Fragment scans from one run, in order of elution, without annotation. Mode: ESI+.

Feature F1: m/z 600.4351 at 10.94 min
mz	161.060	179.070	189.055	207.065	225.077	281.137	299.150	411.275	412.281	433.258	490.310	493.275	523.396	545.380
I(rel)	30	31	16	42	100	27	18	35	20	36	18	18	17	22

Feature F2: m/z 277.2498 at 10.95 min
mz	131.969	137.091	149.023	163.106	169.970	225.149	248.245	275.116	275.154	275.237	277.253
I(rel)	8	7	17	7	6	9	6	5	5	15	100

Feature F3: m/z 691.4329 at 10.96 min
mz	205.087	233.081	251.092	252.095	269.100	290.138	308.149	516.333	519.303	628.454	631.416	688.473	689.480	691.439
I(rel)	26	38	100	20	9	11	12	10	11	10	15	48	37	82

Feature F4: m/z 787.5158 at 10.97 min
mz	133.102	166.062	184.075	273.171	300.157	318.170	328.155	346.166	347.168	364.176	614.366	726.491	727.507	787.523
I(rel)	19	16	74	17	23	18	23	39	18	31	16	33	22	100

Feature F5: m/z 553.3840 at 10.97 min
mz	203.951	297.231	369.227	371.214	468.801	550.623	551.369	551.633	553.388
I(rel)	7	7	7	4	7	10	8	13	100

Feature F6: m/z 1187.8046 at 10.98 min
mz	575.787	602.436	603.434	605.405	606.404	607.408
I(rel)	3	14	6	100	45	14

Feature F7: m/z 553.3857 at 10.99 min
mz	274.809	311.298	503.831	535.463	550.627	551.369	551.647	553.391
I(rel)	5	5	3	3	7	10	5	100

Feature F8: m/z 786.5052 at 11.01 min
mz	184.076	282.150	300.161	318.170	328.153	346.166	347.171	364.175	554.342	614.366	666.468	726.490	727.501	786.513
I(rel)	16	6	16	11	8	25	7	8	6	9	6	21	8	100

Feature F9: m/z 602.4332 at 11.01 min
mz	161.062	179.074	197.080	207.068	225.077	281.137	378.187	433.256	490.315	491.319	493.285	545.385	600.427	602.441
I(rel)	8	8	7	17	44	8	8	13	25	6	8	10	29	100

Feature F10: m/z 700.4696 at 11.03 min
mz	246.148	256.135	274.143	292.154	302.140	320.151	321.155	416.202	528.330	529.333	588.350	640.455	641.459	700.476
I(rel)	6	14	10	7	10	35	10	5	14	7	11	18	8	100

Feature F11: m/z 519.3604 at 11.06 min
mz	190.903	253.044	296.119	309.103	330.805	333.168	407.239	408.236	421.231	477.290	517.368	517.467	517.835	519.365
I(rel)	2	2	2	2	3	3	7	6	3	3	8	2	2	100

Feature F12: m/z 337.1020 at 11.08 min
mz	205.156	207.133	256.259	257.263	321.233	321.308	335.179	335.227	335.297	337.106
I(rel)	7	7	6	5	6	5	11	8	10	100

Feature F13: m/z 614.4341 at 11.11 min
mz	116.107	181.045	293.209	337.107	338.123	372.187	390.186	391.188	429.239	502.316	503.319	611.441	614.440
I(rel)	3	2	3	4	3	5	12	3	2	18	6	2	100

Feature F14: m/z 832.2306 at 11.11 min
mz	221.082	225.046	241.089	281.051	295.102	300.055	337.105	355.069	356.070	357.067	415.032	519.364	520.370	832.237
I(rel)	8	10	10	14	9	9	14	41	16	12	9	100	35	47

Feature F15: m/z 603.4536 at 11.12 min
mz	207.065	225.076	235.170	455.324	456.339	463.297	490.323	493.275	516.778	546.385	600.419	601.206	601.464	603.457
I(rel)	10	10	6	7	7	11	10	9	8	9	8	9	14	100

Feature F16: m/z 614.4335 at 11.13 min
mz	316.115	316.150	334.130	372.182	373.165	390.186	391.189	428.236	446.250	502.311	503.317	559.362	611.333	614.436
I(rel)	2	2	2	4	2	14	6	3	2	38	10	3	2	100

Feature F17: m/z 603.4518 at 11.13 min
mz	141.055	177.091	199.101	225.072	334.177	378.186	545.371	583.436	600.422	601.373	601.464	603.453
I(rel)	8	7	5	8	6	4	4	4	6	10	10	100

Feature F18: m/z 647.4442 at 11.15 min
mz	293.061	311.079	312.204	337.102	405.190	423.199	424.202	517.325	535.323	536.326	537.336	644.443	645.484	647.451
I(rel)	3	2	2	4	6	13	5	2	22	9	2	2	4	100

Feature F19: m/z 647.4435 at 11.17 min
mz	311.068	312.073	337.101	405.182	406.196	423.197	424.200	518.315	535.323	536.322	537.339	644.500	645.503	647.451
I(rel)	3	2	6	2	3	13	4	3	28	8	3	3	5	100

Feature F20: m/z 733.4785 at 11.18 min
mz	235.093	420.353	449.218	491.224	503.331	509.226	561.342	562.338	621.360	622.379	669.436	673.465	674.464	733.484
I(rel)	10	7	8	14	8	9	19	10	8	9	12	28	13	100

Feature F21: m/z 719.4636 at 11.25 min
mz	185.074	190.904	193.094	223.092	256.134	335.223	337.097	382.297	496.254	533.306	575.505	607.344	663.448	717.516
I(rel)	63	69	58	69	72	72	42	53	44	46	47	75	100	69

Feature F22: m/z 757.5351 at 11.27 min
mz	71.070	184.074	258.158	265.261	339.149	367.159	510.366	530.794	552.459	591.376	614.544	754.556	755.512	757.542
I(rel)	9	24	9	8	7	8	8	8	8	8	9	7	10	100

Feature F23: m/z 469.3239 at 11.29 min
mz	310.308	329.172	467.370	467.810
I(rel)	32	25	100	25

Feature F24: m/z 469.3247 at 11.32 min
mz	143.952	467.382	469.331
I(rel)	5	7	100

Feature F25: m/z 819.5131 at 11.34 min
mz	184.073	259.100	265.108	277.107	305.102	306.102	323.114	361.156	509.364	647.378	759.500	816.567	817.570	819.522
I(rel)	20	19	10	8	17	11	27	10	13	12	16	20	13	100

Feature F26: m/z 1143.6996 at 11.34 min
mz	527.315	563.229	731.417	782.629	788.468	843.532	844.517	1138.766	1139.776	1141.716	1143.714
I(rel)	6	9	6	8	6	5	6	10	12	6	100

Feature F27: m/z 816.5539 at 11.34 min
mz	184.077	259.097	265.106	305.099	323.111	362.159	379.184	445.257	587.365	647.385	756.512	813.556	814.547	816.566
I(rel)	23	33	17	35	60	41	18	22	19	27	28	43	29	100

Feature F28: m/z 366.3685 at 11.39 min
mz	109.099	163.110	186.187	198.182	226.218	247.097	277.116	284.295	296.293	309.149	327.240	349.349	350.349	364.274
I(rel)	78	78	73	62	63	51	62	50	81	64	51	54	100	50

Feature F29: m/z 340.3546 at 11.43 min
mz	116.103	153.125	184.200	200.198	209.173	256.265	337.194	338.106	338.212	338.337	340.357
I(rel)	2	3	3	5	3	5	3	5	2	10	100

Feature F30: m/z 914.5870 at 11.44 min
mz	151.074	315.180	336.164	354.171	365.126	391.212	418.184	419.194	477.323	742.446	854.576	855.585	856.594	914.589
I(rel)	7	9	8	13	7	7	9	8	9	8	18	15	11	100

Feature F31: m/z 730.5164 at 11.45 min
mz	207.101	233.082	235.097	251.093	261.075	279.086	280.091	297.097	353.155	561.343	617.396	621.364	673.462	730.521
I(rel)	34	26	33	22	22	85	28	42	26	49	25	47	62	100

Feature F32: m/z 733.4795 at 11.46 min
mz	207.101	233.081	235.098	251.092	261.077	279.087	297.096	561.338	562.347	621.356	673.466	674.469	730.524	733.485
I(rel)	13	7	6	7	9	32	12	18	8	11	26	10	8	100

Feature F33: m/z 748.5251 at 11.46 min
mz	69.087	185.076	228.090	229.084	362.232	420.284	531.825	576.385	577.385	688.513	689.524	709.390	710.374	748.531
I(rel)	7	6	17	6	7	7	7	9	7	14	10	10	17	100

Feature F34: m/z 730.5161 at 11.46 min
mz	207.101	217.085	235.096	251.091	261.075	279.088	297.096	353.159	449.222	561.339	621.361	673.461	674.467	730.523
I(rel)	37	21	29	21	17	94	39	24	18	47	35	56	36	100

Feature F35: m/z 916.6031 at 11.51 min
mz	314.176	321.126	354.169	358.164	360.174	378.191	553.392	742.442	794.541	854.590	856.580	912.634	914.593	916.607
I(rel)	14	13	8	8	14	16	12	9	12	26	11	17	60	100

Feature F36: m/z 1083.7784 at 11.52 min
mz	263.198	313.180	314.183	315.180	553.389	554.392	555.389
I(rel)	3	39	8	3	100	39	11

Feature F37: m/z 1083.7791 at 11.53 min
mz	313.181	314.186	553.388	554.391	555.390	556.390
I(rel)	34	7	100	32	11	3

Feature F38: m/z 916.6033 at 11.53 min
mz	275.125	303.125	314.178	321.134	376.185	378.196	400.178	741.468	745.461	856.583	857.591	913.629	914.592	916.609
I(rel)	9	9	9	12	9	11	8	8	11	18	12	13	73	100

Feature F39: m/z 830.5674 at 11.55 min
mz	249.115	277.110	295.116	296.111	302.172	334.163	374.157	656.408	768.538	769.541	770.547	771.550	828.555	830.568
I(rel)	7	11	14	7	8	20	11	8	20	7	26	16	60	100

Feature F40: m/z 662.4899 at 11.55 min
mz	130.157	415.769	420.305	421.306	438.245	449.282	496.282	550.364	552.355	553.386	554.372	659.464	660.527	662.495
I(rel)	11	9	22	8	8	11	9	38	8	22	9	11	9	100

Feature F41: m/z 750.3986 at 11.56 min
mz	107.067	217.102	535.320	647.444	693.346	695.346	709.376	710.376	711.374	712.380	713.372	746.560	747.505	748.517
I(rel)	6	10	6	6	14	6	100	37	60	18	6	8	7	23

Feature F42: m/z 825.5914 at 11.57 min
mz	306.174	328.151	332.150	334.165	448.225	486.356	656.416	748.568	768.530	769.533	770.548	822.590	822.658	825.589
I(rel)	49	60	65	69	42	45	100	47	78	44	82	42	45	48

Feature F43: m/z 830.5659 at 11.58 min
mz	249.113	260.163	270.148	277.109	288.161	295.117	306.169	316.155	334.167	768.539	770.554	771.553	828.556	830.574
I(rel)	9	9	10	9	11	21	14	10	30	19	22	16	65	100

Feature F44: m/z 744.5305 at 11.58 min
mz	207.099	207.141	252.084	460.260	463.230	520.293	630.391	631.388	631.437	632.408	687.472	709.373	742.520	744.532
I(rel)	7	10	8	8	9	9	16	9	9	22	8	16	94	100

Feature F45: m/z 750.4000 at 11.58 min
mz	251.086	401.212	631.428	647.448	648.440	689.484	693.349	695.336	709.381	710.382	711.376	712.378	747.499	748.521
I(rel)	5	5	4	6	5	4	7	5	100	48	47	11	25	5

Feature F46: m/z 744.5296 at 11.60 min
mz	161.096	223.095	233.082	251.093	269.108	460.277	463.229	630.398	632.410	633.428	687.478	709.379	742.523	744.539
I(rel)	17	17	20	57	23	14	12	25	14	14	19	18	93	100

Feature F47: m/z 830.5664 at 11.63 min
mz	270.151	277.107	288.166	295.119	306.172	316.151	334.166	352.177	718.460	770.558	771.557	827.603	828.555	830.576
I(rel)	7	7	6	10	7	6	28	9	6	21	8	7	18	100

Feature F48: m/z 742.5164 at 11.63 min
mz	205.088	223.094	233.082	251.092	269.106	308.154	381.228	553.375	572.395	575.356	630.397	635.378	687.483	742.521
I(rel)	49	19	39	100	25	16	13	14	14	28	34	24	30	96

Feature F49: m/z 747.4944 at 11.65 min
mz	205.089	223.097	233.083	251.093	252.097	269.105	575.358	635.378	687.485	688.495	709.385	710.384	744.539	745.542
I(rel)	24	11	28	100	22	32	23	16	32	13	36	13	30	20

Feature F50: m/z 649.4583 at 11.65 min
mz	167.070	185.094	195.065	213.078	423.197	425.216	477.322	535.325	536.320	537.343	589.446	590.450	647.453	649.468
I(rel)	5	4	7	27	7	4	14	15	4	9	11	6	53	100

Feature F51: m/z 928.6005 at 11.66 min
mz	280.168	308.170	326.176	327.178	344.185	354.181	372.187	390.192	391.198	756.479	757.470	868.617	869.589	870.617
I(rel)	36	48	40	46	45	39	86	100	41	55	56	68	36	41

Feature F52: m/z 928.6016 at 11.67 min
mz	326.175	344.188	372.180	390.194	391.191	408.199	756.474	757.467	816.479	868.596	869.606	870.625	925.638	928.613
I(rel)	10	23	31	20	8	9	11	7	8	19	14	11	7	100

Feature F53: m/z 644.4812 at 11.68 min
mz	211.057	213.078	363.182	379.204	384.225	391.283	423.205	475.301	476.301	535.328	537.344	587.429	589.436	644.487
I(rel)	60	69	40	34	31	40	42	43	25	100	31	30	51	92

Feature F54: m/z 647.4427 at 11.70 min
mz	193.053	195.068	211.060	321.196	337.098	362.166	363.176	423.196	474.290	475.296	535.321	537.333	587.423	647.444
I(rel)	6	4	14	5	9	4	5	12	6	13	21	7	6	100

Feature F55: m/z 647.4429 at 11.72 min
mz	137.057	165.054	211.061	212.065	222.158	363.179	423.196	475.298	476.304	535.322	536.323	537.330	645.486	647.447
I(rel)	6	8	14	6	8	9	10	18	6	18	10	6	7	100

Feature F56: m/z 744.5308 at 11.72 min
mz	233.080	244.132	251.091	269.100	308.148	460.260	572.389	573.388	575.349	632.407	684.512	687.481	742.514	744.535
I(rel)	10	6	21	13	9	9	12	6	8	12	14	6	14	100

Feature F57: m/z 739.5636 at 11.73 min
mz	244.135	251.088	308.153	489.311	520.291	570.370	572.385	575.427	630.390	632.421	683.487	684.518	737.489	739.557
I(rel)	85	78	52	48	68	51	56	75	61	68	56	95	64	100

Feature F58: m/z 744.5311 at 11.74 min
mz	205.089	233.082	251.093	252.097	269.103	308.148	460.266	463.236	572.391	575.350	632.411	684.518	742.519	744.538
I(rel)	16	19	96	12	13	23	11	10	15	9	18	27	20	100

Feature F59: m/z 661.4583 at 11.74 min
mz	179.069	197.083	207.071	225.076	265.074	325.089	377.199	378.187	437.216	438.218	549.338	550.343	551.349	661.465
I(rel)	4	4	5	10	4	4	4	4	9	3	17	9	5	100

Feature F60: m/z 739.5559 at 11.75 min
mz	251.089	262.147	306.127	460.269	489.315	575.430	576.427	632.415	665.497	682.500	684.519	736.536	737.496	739.554
I(rel)	66	42	49	36	34	85	43	56	34	41	35	38	56	100

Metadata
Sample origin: Tunicata
MS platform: Bruker Maxis qTOF
Preparation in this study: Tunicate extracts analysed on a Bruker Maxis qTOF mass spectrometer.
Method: Bruker Maxis qTOF
Material: tunicate extract
Setting: South Africa marine collection
Title: South African Tunicate Collection
